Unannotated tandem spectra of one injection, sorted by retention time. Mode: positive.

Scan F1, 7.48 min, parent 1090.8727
{369.352,100%|537.426,14%|540.440,6%|554.456,87%|700.520,2%|700.590,4%|760.584,3%|1055.764,3%|1072.754,3%|1090.864,67%}

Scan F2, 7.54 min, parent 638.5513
{88.113,27%|369.353,23%|370.347,2%|371.357,3%|383.364,5%|509.183,4%|578.461,5%|621.310,14%|621.505,2%|638.547,100%}

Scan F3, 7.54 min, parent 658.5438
{293.231,7%|311.037,7%|311.242,11%|313.272,43%|369.350,68%|370.355,21%|623.501,32%|640.620,9%|641.512,21%|658.550,100%}

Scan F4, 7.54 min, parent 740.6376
{301.216,6%|319.224,7%|336.224,4%|337.236,13%|369.353,100%|370.356,68%|371.360,45%|669.560,8%|687.560,15%|705.576,37%}

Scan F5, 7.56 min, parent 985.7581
{219.171,3%|575.501,4%|576.507,10%|578.516,2%|676.466,2%|914.708,3%|932.704,11%|950.702,12%|968.714,2%|985.756,100%}

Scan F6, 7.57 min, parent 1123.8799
{369.353,19%|370.356,11%|371.360,3%|553.459,5%|568.477,5%|569.480,7%|573.427,100%|733.572,5%|745.569,5%|1106.931,5%}

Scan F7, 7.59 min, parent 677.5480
{147.120,3%|215.183,3%|257.229,2%|309.208,8%|367.341,4%|369.353,50%|383.332,19%|579.527,3%|659.533,4%|677.549,100%}

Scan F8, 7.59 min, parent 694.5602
{369.350,6%|383.329,2%|397.294,15%|421.295,27%|423.307,2%|549.487,2%|575.504,59%|579.533,25%|677.539,4%|694.563,100%}

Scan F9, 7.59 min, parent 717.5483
{147.120,1%|184.074,3%|331.193,2%|349.204,5%|369.350,17%|370.357,11%|383.333,1%|542.471,2%|699.544,4%|717.550,100%}

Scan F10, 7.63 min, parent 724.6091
{369.349,32%|370.358,20%|496.269,11%|549.486,24%|552.329,20%|608.391,31%|651.417,16%|664.453,100%|689.579,20%|707.472,17%}

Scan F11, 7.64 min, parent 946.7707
{601.521,5%|617.510,7%|629.473,9%|631.492,8%|655.485,5%|875.706,4%|893.719,18%|911.733,31%|928.702,5%|946.762,100%}

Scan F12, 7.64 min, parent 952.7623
{573.486,4%|575.507,3%|597.488,3%|599.498,3%|619.470,4%|643.465,3%|881.701,3%|899.711,100%|917.717,16%|935.711,2%}

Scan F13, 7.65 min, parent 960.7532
{369.350,3%|575.502,11%|577.515,6%|601.525,2%|669.470,3%|889.689,3%|907.705,9%|925.713,15%|943.736,3%|960.741,100%}

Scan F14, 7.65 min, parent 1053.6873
{219.174,29%|498.259,4%|602.365,5%|780.484,4%|976.726,6%|976.776,4%|1000.738,7%|1035.761,6%|1036.668,5%|1053.693,100%}

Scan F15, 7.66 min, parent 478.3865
{88.113,100%|266.997,1%|426.328,1%|478.385,58%}

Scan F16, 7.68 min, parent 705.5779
{301.214,6%|319.229,9%|337.239,16%|369.351,71%|370.356,17%|371.357,6%|385.356,5%|669.542,4%|687.569,8%|705.579,100%}

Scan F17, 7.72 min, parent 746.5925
{184.075,3%|369.352,7%|377.233,2%|449.323,5%|473.325,13%|575.502,15%|693.563,3%|711.560,3%|729.565,9%|746.581,100%}

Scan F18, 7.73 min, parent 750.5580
{88.113,6%|347.184,2%|369.351,15%|383.365,2%|451.302,1%|453.321,4%|477.322,7%|575.503,11%|733.542,2%|750.566,100%}

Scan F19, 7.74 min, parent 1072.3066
{341.020,5%|355.069,10%|371.101,13%|429.086,9%|445.121,11%|503.097,3%|663.448,5%|664.455,4%|1037.269,13%|1072.306,100%}

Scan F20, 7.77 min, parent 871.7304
{184.074,14%|811.655,3%|813.683,100%}

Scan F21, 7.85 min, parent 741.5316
{319.224,7%|320.230,4%|337.237,6%|369.352,69%|370.355,100%|371.358,13%|372.364,6%|373.200,5%|688.571,10%|706.584,14%}

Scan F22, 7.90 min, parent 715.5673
{346.207,4%|347.207,6%|369.353,31%|370.355,38%|578.523,2%|662.554,4%|680.567,11%|697.577,3%|698.574,4%|715.557,100%}

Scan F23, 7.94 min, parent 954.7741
{575.498,2%|599.501,4%|601.524,3%|619.478,6%|621.490,2%|645.483,3%|867.680,2%|883.710,3%|901.725,100%|919.734,23%}

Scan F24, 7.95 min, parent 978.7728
{339.292,5%|575.504,7%|577.519,24%|599.497,7%|601.516,7%|623.497,5%|669.483,6%|925.725,100%|943.730,52%|961.710,5%}

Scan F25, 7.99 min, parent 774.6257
{184.073,4%|369.353,13%|477.357,11%|501.357,28%|503.376,2%|549.481,2%|575.503,10%|714.555,2%|757.597,26%|774.620,100%}

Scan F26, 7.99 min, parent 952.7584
{573.484,5%|575.503,6%|589.481,5%|599.505,5%|615.496,7%|623.505,4%|661.481,7%|899.708,31%|917.720,63%|952.747,100%}

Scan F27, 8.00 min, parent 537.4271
{95.090,4%|105.066,1%|109.102,1%|151.080,7%|281.051,12%|282.047,11%|282.288,2%|369.351,100%|463.491,14%|537.424,39%}

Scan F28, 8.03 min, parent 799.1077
{369.353,72%|391.291,50%|397.384,49%|439.342,41%|465.322,64%|465.358,81%|467.375,71%|549.483,51%|577.513,100%|780.663,93%}

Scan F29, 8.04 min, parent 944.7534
{575.503,19%|577.516,7%|601.517,4%|629.476,4%|653.480,6%|873.688,2%|891.706,14%|909.715,22%|927.735,8%|944.749,100%}

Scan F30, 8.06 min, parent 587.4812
{161.131,7%|219.136,7%|243.213,7%|313.274,8%|314.279,6%|367.335,8%|369.352,100%|370.355,25%|552.504,48%|587.477,96%}

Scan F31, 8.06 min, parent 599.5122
{59.062,14%|231.096,4%|231.106,5%|370.359,5%|582.497,6%|599.515,100%}

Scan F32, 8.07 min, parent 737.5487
{333.206,9%|334.211,7%|351.216,19%|352.221,12%|369.352,76%|370.356,100%|384.371,6%|604.537,7%|702.555,11%|720.565,53%}

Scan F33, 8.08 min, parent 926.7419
{549.489,5%|575.500,14%|589.484,6%|611.471,5%|615.502,7%|635.465,5%|873.698,14%|891.703,32%|909.718,22%|926.737,100%}

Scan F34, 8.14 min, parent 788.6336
{184.073,13%|185.076,1%|467.365,2%|489.359,7%|491.374,9%|515.372,22%|575.499,8%|753.595,1%|771.610,25%|788.625,100%}

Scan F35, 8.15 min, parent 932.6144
{219.173,11%|255.137,8%|311.199,6%|595.467,10%|797.642,7%|876.549,16%|879.741,100%|897.741,45%|915.716,7%|932.609,16%}

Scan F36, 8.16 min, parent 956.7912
{575.503,6%|577.517,3%|621.487,2%|647.505,8%|665.487,2%|896.649,4%|903.738,100%|921.747,33%|939.672,2%|939.709,2%}

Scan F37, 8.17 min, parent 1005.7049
{219.175,8%|255.140,6%|311.201,11%|820.492,4%|876.548,11%|932.616,17%|952.745,6%|970.745,3%|988.759,3%|1005.719,100%}

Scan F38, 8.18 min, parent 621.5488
{262.250,14%|263.257,10%|369.351,54%|370.357,100%|585.586,9%|603.523,13%|603.548,9%|603.592,46%|603.625,14%|604.481,47%}

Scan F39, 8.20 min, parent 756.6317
{369.352,25%|370.354,10%|371.361,8%|423.318,4%|465.360,6%|577.520,100%|721.597,6%|739.515,3%|739.573,3%|741.540,4%}

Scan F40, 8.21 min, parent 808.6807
{88.113,46%|184.073,34%|369.350,83%|370.356,21%|389.309,28%|535.398,100%|551.498,40%|713.592,22%|773.628,33%|791.650,37%}

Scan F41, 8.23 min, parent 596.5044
{147.117,4%|161.131,2%|163.113,3%|211.136,4%|243.210,3%|257.234,2%|369.352,100%|561.517,12%|579.468,18%|596.503,26%}

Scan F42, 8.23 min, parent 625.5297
{59.063,10%|59.068,5%|221.082,4%|257.114,20%|282.047,2%|369.357,9%|370.124,10%|370.361,5%|444.144,5%|625.532,100%}

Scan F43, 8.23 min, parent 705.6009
{317.211,15%|319.224,8%|335.219,16%|336.228,14%|337.232,10%|367.347,7%|369.351,92%|370.354,100%|371.360,35%|688.580,15%}

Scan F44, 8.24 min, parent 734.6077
{147.117,3%|161.133,3%|243.211,2%|317.210,3%|331.191,3%|349.201,5%|369.352,100%|383.368,13%|699.565,8%|717.545,6%}

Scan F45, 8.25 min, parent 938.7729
{149.023,13%|279.162,6%|391.284,100%|419.352,21%|475.416,32%|531.471,6%|548.501,50%|577.521,7%|885.709,6%|921.738,7%}

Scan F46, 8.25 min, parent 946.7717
{575.503,7%|577.514,19%|601.517,3%|603.538,3%|629.482,5%|655.493,5%|893.721,11%|911.730,15%|929.741,3%|946.769,100%}

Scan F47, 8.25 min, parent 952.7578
{575.502,38%|601.516,2%|613.480,3%|637.486,4%|661.479,8%|793.601,3%|899.710,31%|917.723,25%|935.726,8%|952.754,100%}

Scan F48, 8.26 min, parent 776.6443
{165.093,2%|184.073,6%|339.292,3%|369.358,2%|477.359,20%|503.373,45%|577.519,12%|603.532,3%|759.609,45%|776.642,100%}

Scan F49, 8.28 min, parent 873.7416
{184.074,16%|578.523,1%|600.432,2%|654.616,2%|778.613,1%|797.684,1%|813.083,1%|815.697,100%}

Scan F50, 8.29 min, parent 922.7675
{467.373,6%|493.393,6%|577.517,19%|605.473,6%|631.493,8%|747.618,3%|869.715,18%|887.729,18%|905.707,4%|922.758,100%}

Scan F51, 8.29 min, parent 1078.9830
{184.077,2%|419.351,21%|475.414,51%|531.469,4%|531.486,5%|548.504,100%|688.559,4%|688.627,4%|1018.672,2%|1078.991,4%}

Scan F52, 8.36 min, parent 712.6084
{161.133,4%|309.208,5%|369.352,100%|370.352,10%|383.371,6%|411.309,13%|439.345,9%|579.535,26%|659.541,7%|677.554,5%}

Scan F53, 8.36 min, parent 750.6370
{301.216,6%|319.227,4%|369.352,32%|383.370,10%|395.365,3%|397.384,100%|615.522,3%|669.562,6%|697.593,19%|715.606,18%}

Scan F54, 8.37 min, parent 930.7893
{577.517,16%|578.520,9%|600.514,10%|601.517,13%|615.492,17%|617.520,11%|639.491,13%|771.603,13%|877.727,44%|895.737,100%}

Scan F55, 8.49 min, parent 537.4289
{81.071,3%|161.132,4%|189.161,3%|203.181,2%|243.211,3%|259.242,2%|287.272,2%|369.352,100%|520.134,2%|537.433,18%}

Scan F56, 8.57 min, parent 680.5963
{277.215,5%|295.225,19%|369.350,100%|495.262,12%|551.326,18%|607.391,20%|662.583,5%|663.454,57%|663.569,38%|680.593,77%}

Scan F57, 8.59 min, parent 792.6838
{88.113,16%|369.352,1%|491.375,5%|493.390,16%|495.404,3%|519.404,7%|577.518,3%|603.534,8%|775.645,3%|792.680,100%}

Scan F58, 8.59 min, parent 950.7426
{293.212,3%|575.501,3%|599.502,3%|605.475,20%|623.503,4%|653.477,3%|677.472,6%|915.704,7%|933.716,11%|950.741,100%}

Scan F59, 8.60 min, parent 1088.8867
{277.220,3%|295.226,14%|369.352,98%|580.535,2%|645.560,2%|663.568,23%|680.597,2%|681.584,2%|698.606,100%|1028.724,2%}

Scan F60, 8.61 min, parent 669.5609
{229.195,3%|264.266,6%|300.294,5%|301.215,6%|369.352,55%|370.359,5%|633.633,6%|634.582,12%|651.649,46%|669.559,100%}

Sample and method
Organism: Rattus norvegicus
Time: 52 weeks of diet
Material: plasma
Feeding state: Fast
Treatment: ad libitum feeding
Genotype: high capacity runner
Method: reversed phase LC-QTOF
Project: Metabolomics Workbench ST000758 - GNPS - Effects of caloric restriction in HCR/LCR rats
